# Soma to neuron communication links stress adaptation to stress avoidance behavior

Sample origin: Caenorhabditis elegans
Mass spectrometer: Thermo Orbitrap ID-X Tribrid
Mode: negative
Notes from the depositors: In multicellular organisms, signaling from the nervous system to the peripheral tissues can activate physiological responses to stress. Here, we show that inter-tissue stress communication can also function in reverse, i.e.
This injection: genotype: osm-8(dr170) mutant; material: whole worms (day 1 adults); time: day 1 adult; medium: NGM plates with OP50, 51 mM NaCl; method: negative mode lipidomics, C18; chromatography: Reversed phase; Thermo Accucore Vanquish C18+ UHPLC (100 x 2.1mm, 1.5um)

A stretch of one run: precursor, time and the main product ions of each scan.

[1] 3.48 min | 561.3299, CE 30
BEGIN PEAKS
61.988, 9
101.024, 12
106.973, 9
120.145, 9
269.248, 100
277.125, 10
282.255, 14
501.071, 16
561.332, 27
END PEAKS

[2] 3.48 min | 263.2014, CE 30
BEGIN PEAKS
60.731, 94
111.734, 89
132.787, 85
153.341, 79
154.039, 88
168.021, 84
200.283, 94
224.020, 81
233.569, 100
END PEAKS

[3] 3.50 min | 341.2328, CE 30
BEGIN PEAKS
50.959, 36
59.014, 79
341.230, 100
END PEAKS

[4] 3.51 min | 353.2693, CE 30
BEGIN PEAKS
289.920, 100
END PEAKS

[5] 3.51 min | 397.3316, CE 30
BEGIN PEAKS
56.956, 14
106.917, 12
339.291, 19
379.328, 16
397.335, 100
END PEAKS

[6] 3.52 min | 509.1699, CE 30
BEGIN PEAKS
59.014, 3
72.953, 3
160.887, 3
225.009, 3
293.070, 14
425.076, 44
438.465, 3
493.139, 100
494.143, 8
509.173, 23
END PEAKS

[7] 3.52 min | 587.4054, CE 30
BEGIN PEAKS
73.030, 7
101.047, 6
113.907, 6
224.072, 7
288.292, 100
513.368, 45
569.128, 7
END PEAKS

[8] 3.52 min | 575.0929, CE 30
BEGIN PEAKS
61.988, 6
114.984, 4
118.946, 4
283.262, 6
284.974, 100
353.037, 58
354.038, 7
458.738, 4
472.932, 4
END PEAKS

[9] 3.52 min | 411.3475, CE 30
BEGIN PEAKS
59.014, 100
195.985, 47
393.339, 98
END PEAKS

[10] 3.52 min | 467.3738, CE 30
BEGIN PEAKS
61.988, 8
86.897, 8
269.248, 11
270.252, 28
467.378, 100
END PEAKS

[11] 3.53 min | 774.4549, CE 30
BEGIN PEAKS
149.097, 50
193.088, 59
225.114, 24
281.248, 100
506.328, 21
540.484, 17
624.951, 16
700.422, 88
END PEAKS

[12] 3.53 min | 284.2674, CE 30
BEGIN PEAKS
59.014, 15
92.875, 9
203.974, 9
220.017, 10
243.923, 9
284.267, 100
END PEAKS

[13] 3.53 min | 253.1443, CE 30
BEGIN PEAKS
209.154, 100
253.146, 21
END PEAKS

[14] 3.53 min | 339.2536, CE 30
BEGIN PEAKS
59.014, 100
END PEAKS

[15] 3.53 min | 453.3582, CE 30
BEGIN PEAKS
57.035, 23
59.014, 28
61.988, 28
113.061, 19
221.050, 21
230.132, 20
232.922, 17
453.354, 100
END PEAKS

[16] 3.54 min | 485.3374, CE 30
BEGIN PEAKS
59.014, 18
105.138, 7
106.853, 6
196.037, 6
201.157, 6
288.293, 100
289.294, 7
485.341, 16
END PEAKS

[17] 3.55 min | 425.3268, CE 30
BEGIN PEAKS
76.025, 74
76.110, 77
339.289, 100
END PEAKS

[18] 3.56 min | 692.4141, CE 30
BEGIN PEAKS
129.056, 100
269.250, 43
281.249, 61
295.268, 25
398.419, 25
412.007, 25
END PEAKS

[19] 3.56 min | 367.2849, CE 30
BEGIN PEAKS
61.021, 71
194.837, 100
323.258, 96
END PEAKS

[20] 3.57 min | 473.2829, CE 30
BEGIN PEAKS
59.014, 13
82.072, 2
299.888, 2
361.651, 2
366.402, 2
473.283, 100
END PEAKS

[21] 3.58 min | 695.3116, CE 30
BEGIN PEAKS
83.983, 3
302.223, 4
653.312, 4
695.312, 100
END PEAKS

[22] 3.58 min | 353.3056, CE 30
BEGIN PEAKS
78.522, 99
113.158, 98
280.812, 100
END PEAKS

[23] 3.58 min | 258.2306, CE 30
BEGIN PEAKS
59.014, 59
65.542, 48
75.741, 43
84.689, 47
87.009, 100
164.620, 41
206.751, 46
END PEAKS

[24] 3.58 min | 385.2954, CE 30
BEGIN PEAKS
59.014, 87
113.061, 37
303.227, 34
385.293, 100
END PEAKS

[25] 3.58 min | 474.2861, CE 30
BEGIN PEAKS
59.014, 13
61.988, 10
251.776, 8
264.209, 9
369.280, 7
408.157, 7
437.979, 7
474.286, 100
END PEAKS

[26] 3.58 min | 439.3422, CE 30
BEGIN PEAKS
59.014, 15
236.164, 11
338.225, 24
395.296, 100
END PEAKS

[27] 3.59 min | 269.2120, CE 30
BEGIN PEAKS
72.993, 9
269.213, 100
END PEAKS

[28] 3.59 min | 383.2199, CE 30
BEGIN PEAKS
59.014, 25
87.868, 13
139.067, 13
257.231, 14
258.231, 23
302.221, 100
325.685, 13
END PEAKS

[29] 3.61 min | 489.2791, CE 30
BEGIN PEAKS
59.014, 23
74.092, 8
87.009, 13
96.090, 8
266.259, 9
283.111, 100
375.319, 9
489.276, 25
END PEAKS

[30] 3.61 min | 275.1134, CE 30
BEGIN PEAKS
59.014, 100
87.009, 50
143.072, 34
231.265, 42
275.116, 66
END PEAKS
